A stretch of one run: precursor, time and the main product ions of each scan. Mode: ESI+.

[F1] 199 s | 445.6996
136.074 685
159.090 861
182.079 664
187.105 441
201.122 824
202.081 684
215.135 548
229.154 999
230.154 456
269.162 964
287.169 847
297.154 583
315.164 629
428.135 764

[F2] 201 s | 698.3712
110.069 236
127.086 394
155.080 424
215.137 799
216.095 255
244.093 999
252.133 425
323.206 553
351.204 277
357.176 406
438.233 243
544.299 225
567.281 210
698.374 593

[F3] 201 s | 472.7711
129.100 783
136.076 266
187.107 349
201.124 614
202.084 311
215.136 629
228.138 313
229.127 383
229.153 999
230.078 270
230.161 250
231.170 340
243.133 391
298.140 229

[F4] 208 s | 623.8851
110.070 68
129.100 158
156.076 156
187.109 57
230.118 49
284.171 69
330.145 48
342.222 49
472.248 55
505.238 63
621.330 68
622.031 999
622.315 171
623.885 963

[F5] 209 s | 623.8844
129.101 59
156.077 174
201.123 93
203.102 71
229.119 67
229.151 102
242.115 80
245.079 75
355.206 53
540.008 60
621.331 62
622.027 999
622.333 77
623.880 557

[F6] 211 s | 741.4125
159.092 110
183.150 144
211.145 120
227.102 186
301.122 112
398.172 135
400.213 124
497.239 199
511.253 225
610.318 358
611.315 149
628.331 150
629.340 99
741.412 999

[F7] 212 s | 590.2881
136.074 598
182.080 943
193.095 211
211.145 276
215.137 277
229.119 206
229.156 296
239.103 999
240.105 230
263.142 258
293.117 304
350.134 217
421.219 315
439.228 664

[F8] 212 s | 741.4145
213.086 99
227.102 80
229.150 92
398.163 250
400.215 168
497.240 191
511.251 269
512.252 81
582.324 205
610.319 275
628.329 229
629.336 85
724.393 85
741.414 999

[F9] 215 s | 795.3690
169.095 495
216.099 254
229.156 309
300.135 384
384.186 382
385.189 205
412.190 246
463.204 259
515.229 495
516.234 295
580.277 999
581.280 281
660.283 248
795.367 207

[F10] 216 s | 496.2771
86.098 363
102.053 572
118.087 403
120.079 440
129.101 390
132.099 572
136.073 432
173.053 451
173.089 432
215.138 805
233.146 687
295.166 419
302.094 999
373.133 499

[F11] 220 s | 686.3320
229.155 999
303.130 254
456.231 245
458.224 338
459.232 265
498.327 283
578.261 295
588.308 591
589.300 467
679.864 420
679.985 301
680.337 280
683.307 289
684.366 934

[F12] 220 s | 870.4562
213.086 70
287.132 108
398.166 451
497.237 271
622.284 100
628.330 999
629.329 286
630.337 90
640.294 275
711.362 73
721.349 170
739.359 275
740.371 85
870.458 607

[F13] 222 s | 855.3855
182.080 82
239.101 105
350.138 102
368.143 173
531.207 283
532.210 101
533.742 83
736.339 124
736.833 78
741.345 430
742.347 122
764.835 87
853.416 89
855.386 999

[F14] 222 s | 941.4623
183.149 96
201.124 81
211.144 141
411.257 115
503.248 228
531.209 165
560.273 82
574.324 88
703.363 159
741.344 999
742.346 386
743.352 115
760.383 69
941.458 703

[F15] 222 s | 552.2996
120.081 717
132.103 355
143.118 459
166.083 441
201.122 999
215.138 374
229.117 586
306.144 887
323.169 428
324.177 303
369.178 675
386.201 330
401.707 321
467.254 659

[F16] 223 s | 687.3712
120.080 169
169.134 279
197.128 581
215.136 382
229.118 179
229.153 245
326.170 208
395.230 188
423.228 279
491.247 234
588.304 999
589.298 206
590.306 203
687.368 307

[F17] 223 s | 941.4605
211.142 176
293.112 124
298.174 116
374.209 127
411.259 84
503.250 267
531.208 187
560.271 79
574.323 73
703.362 131
741.346 999
742.347 328
743.353 115
941.459 537

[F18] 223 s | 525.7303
129.100 502
130.063 200
159.090 313
199.086 179
201.123 193
240.134 242
245.072 171
256.108 253
260.195 303
273.133 999
274.136 270
301.128 157
460.195 226
508.699 263

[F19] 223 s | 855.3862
293.109 89
350.134 188
368.146 192
427.214 85
531.204 329
532.207 98
736.343 115
736.836 152
737.345 126
741.346 395
742.343 220
851.458 87
853.450 275
855.384 999

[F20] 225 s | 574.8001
86.096 481
120.079 661
129.104 331
166.084 631
199.178 286
229.119 282
279.172 353
406.240 699
420.233 437
478.260 310
502.771 999
503.268 568
503.771 514
574.802 596

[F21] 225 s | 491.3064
86.095 352
120.080 675
129.101 255
130.065 293
136.074 303
159.090 246
166.085 241
188.069 347
201.123 549
203.136 509
247.108 323
263.137 999
284.120 529
468.363 331

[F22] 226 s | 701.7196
161.093 51
189.085 79
215.139 55
229.153 67
360.155 49
490.264 82
513.266 46
523.256 46
628.355 48
639.026 46
667.351 52
689.702 51
695.714 49
701.717 999

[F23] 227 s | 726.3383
129.102 114
229.153 56
240.131 55
244.128 52
294.178 43
355.155 51
373.166 37
429.194 37
481.290 53
535.216 55
605.311 37
680.273 60
698.279 77
726.338 999

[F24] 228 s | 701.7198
203.101 102
215.136 123
263.140 122
271.138 149
360.149 142
377.180 228
426.201 158
445.244 147
472.247 195
473.234 218
490.265 402
496.254 114
695.876 107
701.714 999

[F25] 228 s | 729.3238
129.099 106
150.060 54
215.135 66
240.133 60
290.116 56
294.181 56
517.205 120
535.219 118
680.264 116
698.279 140
699.286 61
726.338 999
726.839 757
727.343 428

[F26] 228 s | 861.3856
366.132 130
505.308 67
526.239 65
528.299 81
619.372 65
668.274 66
853.389 69
853.848 67
858.448 76
858.488 78
859.372 83
859.414 104
859.851 75
861.384 999

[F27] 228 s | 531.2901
120.079 361
129.101 172
187.141 315
215.139 999
217.134 280
226.154 205
229.118 179
263.133 208
300.159 204
301.159 230
350.692 193
362.207 248
415.205 197
531.283 184

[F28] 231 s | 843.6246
229.153 64
249.121 63
316.151 57
501.188 69
572.222 114
633.318 59
643.252 54
643.323 55
671.861 57
723.360 58
830.708 85
835.897 61
840.405 58
843.629 999

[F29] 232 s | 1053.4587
388.092 200
473.201 168
501.189 302
502.189 216
542.314 212
554.279 192
572.223 349
643.254 408
833.362 205
861.379 184
861.632 254
861.875 165
964.416 278
1053.456 999

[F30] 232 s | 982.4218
407.157 229
576.261 184
704.324 324
833.372 359
843.380 141
843.880 116
860.890 125
861.138 408
861.379 320
861.642 475
861.878 306
862.135 161
872.393 131
982.423 999

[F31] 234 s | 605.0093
129.103 301
132.101 277
215.136 584
229.115 335
243.134 321
263.138 294
556.782 318
588.372 274
599.664 274
602.336 384
602.794 270
603.296 607
603.347 377
605.008 999

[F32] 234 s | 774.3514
158.043 109
203.064 144
229.151 97
231.059 296
273.068 114
360.102 143
388.097 999
389.103 195
473.185 399
501.183 913
502.181 158
572.219 612
573.225 109
643.255 110

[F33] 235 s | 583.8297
183.076 319
189.123 531
200.102 999
212.102 511
214.118 334
299.172 349
325.187 539
398.242 319
402.185 595
413.216 472
453.244 554
498.302 363
524.281 369
526.297 985

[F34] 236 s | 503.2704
197.092 280
200.138 232
201.121 999
214.116 465
228.131 231
229.118 256
229.151 346
271.177 224
312.117 223
329.149 683
379.202 268
397.207 473
417.247 267
451.230 280

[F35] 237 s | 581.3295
86.098 129
120.079 177
129.102 161
132.100 132
187.139 145
226.115 175
233.146 239
299.205 234
398.274 149
496.358 152
515.224 140
517.325 129
528.301 151
581.327 999

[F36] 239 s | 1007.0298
263.138 34
326.163 30
326.212 30
494.277 29
586.298 40
630.665 31
728.422 28
851.623 32
861.403 28
1003.222 34
1004.504 37
1004.590 32
1005.479 41
1007.027 999

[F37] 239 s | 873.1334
279.132 999
280.137 145
407.191 66
430.248 58
458.239 111
835.445 45
843.114 52
863.124 44
869.611 63
869.885 107
870.118 62
870.448 49
871.476 61
873.135 223

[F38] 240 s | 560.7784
129.100 168
132.100 169
159.092 137
201.126 195
223.106 999
231.172 390
251.101 388
263.139 153
287.133 218
380.144 477
398.163 248
399.170 201
493.225 167
497.232 212

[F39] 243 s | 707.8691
185.090 176
231.169 392
415.254 999
416.261 317
562.322 263
583.779 388
584.286 225
592.789 245
635.334 165
640.326 450
640.827 448
649.324 268
649.833 219
707.867 970

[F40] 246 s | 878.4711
279.133 999
413.254 166
430.253 184
458.242 280
557.305 170
684.334 161
835.448 195
859.474 178
872.466 161
873.142 303
873.492 179
875.151 142
875.463 162
876.407 149

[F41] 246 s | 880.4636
233.147 82
279.132 999
279.177 82
280.130 165
458.238 153
459.235 126
788.437 90
835.435 79
836.461 77
859.476 96
860.473 102
872.806 84
877.918 81
878.378 79

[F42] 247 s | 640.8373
86.097 241
120.077 111
212.141 118
229.155 367
230.164 104
263.139 999
264.139 198
285.161 177
397.716 116
569.305 128
573.019 109
585.303 224
586.283 106
640.832 143

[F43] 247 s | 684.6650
120.077 180
129.102 148
132.099 154
215.137 196
229.158 192
243.134 176
263.137 270
408.135 181
429.224 134
457.230 170
629.263 140
682.309 142
682.352 203
684.660 999

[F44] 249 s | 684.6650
263.139 384
320.160 277
329.138 140
359.182 156
504.247 172
527.328 140
537.013 149
557.248 169
572.334 167
593.698 142
675.272 137
682.354 155
682.867 211
684.671 999

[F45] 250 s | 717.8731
186.126 95
200.136 153
201.087 98
201.127 103
228.135 105
229.156 132
263.138 999
264.140 166
585.305 267
586.802 114
604.348 109
715.411 133
715.807 115
717.875 108

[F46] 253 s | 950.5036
116.069 175
229.153 122
323.170 147
458.236 155
472.217 120
472.256 123
535.282 159
585.304 128
614.336 137
729.392 999
730.393 392
876.453 380
877.458 290
950.500 204

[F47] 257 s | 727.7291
187.143 999
188.146 135
215.138 535
216.139 70
330.166 105
331.169 39
349.158 38
377.143 48
436.764 38
437.275 41
591.272 38
657.388 45
722.061 32
727.727 422

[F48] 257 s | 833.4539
215.138 999
486.253 429
558.299 230
584.817 713
585.326 459
614.832 330
615.344 304
665.364 764
665.865 787
800.433 517
801.424 328
827.441 235
831.429 468
833.445 466

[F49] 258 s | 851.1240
187.142 825
215.138 339
330.162 199
444.220 77
574.264 77
676.419 77
807.996 517
808.996 134
812.439 108
835.438 107
848.115 77
848.478 134
849.464 126
851.124 999

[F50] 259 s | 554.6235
120.079 259
121.083 68
165.101 290
201.128 36
229.156 47
230.076 124
248.136 49
259.107 162
276.133 999
277.135 162
279.170 139
389.215 239
390.208 62
407.230 57

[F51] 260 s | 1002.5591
373.185 90
428.250 146
486.277 186
600.311 121
669.335 95
687.355 280
782.419 387
783.421 222
800.432 237
801.425 162
816.463 126
913.507 259
914.515 112
1002.557 999

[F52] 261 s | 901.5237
187.143 248
302.128 150
415.216 486
483.276 168
500.307 163
528.302 984
529.314 259
641.389 349
642.393 218
657.344 167
770.418 339
771.438 175
897.491 151
901.524 999

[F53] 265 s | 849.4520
361.165 175
391.166 140
475.260 142
508.239 446
621.322 128
698.386 198
733.405 190
733.915 225
791.425 258
808.000 774
809.005 205
840.463 168
847.444 198
849.453 999

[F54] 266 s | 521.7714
104.051 227
120.079 999
121.081 120
215.118 151
263.139 284
267.132 204
297.120 144
355.169 139
389.273 131
417.257 134
417.283 129
507.234 119
512.764 231
513.278 193

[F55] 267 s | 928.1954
229.158 114
446.258 132
486.276 238
559.338 170
687.336 216
742.560 150
747.391 111
782.425 380
783.430 128
789.466 106
800.446 392
892.426 109
924.016 287
928.189 999

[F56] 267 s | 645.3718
86.096 63
120.078 53
182.079 54
228.179 47
229.152 383
230.164 60
261.160 59
286.177 53
476.773 53
481.285 52
556.275 70
629.362 59
634.832 50
645.373 999

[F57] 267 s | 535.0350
159.093 72
188.075 238
293.959 127
300.996 75
301.980 127
302.986 999
303.989 199
319.993 121
320.993 76
347.966 92
348.974 480
349.977 116
350.975 81
535.036 255

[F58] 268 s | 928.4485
263.133 110
559.344 157
587.310 111
742.745 93
782.408 162
782.444 122
801.438 86
888.851 86
897.712 84
903.228 83
911.975 96
916.693 116
925.441 85
928.445 999

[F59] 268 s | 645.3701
86.094 259
187.105 137
229.153 747
242.145 136
263.134 144
343.248 127
364.181 133
381.893 130
531.288 126
549.342 164
570.366 125
574.276 129
580.318 130
645.375 999

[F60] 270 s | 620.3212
207.114 828
214.119 173
215.136 175
235.105 999
243.130 201
271.177 189
288.199 152
302.145 168
302.174 145
334.179 193
417.229 145
448.220 183
564.318 426
620.322 350

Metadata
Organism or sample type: Homo sapiens
Instrument: maXis
Study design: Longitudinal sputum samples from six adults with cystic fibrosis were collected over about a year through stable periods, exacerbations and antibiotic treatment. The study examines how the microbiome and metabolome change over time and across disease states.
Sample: method: Bruker maXis Impact II, C18 reversed-phase LC-MS/MS; clinical group: cystic fibrosis; extract: ethyl acetate and methanol; material: sputum
Project: Longitudinal CF Sputum Samples
Repository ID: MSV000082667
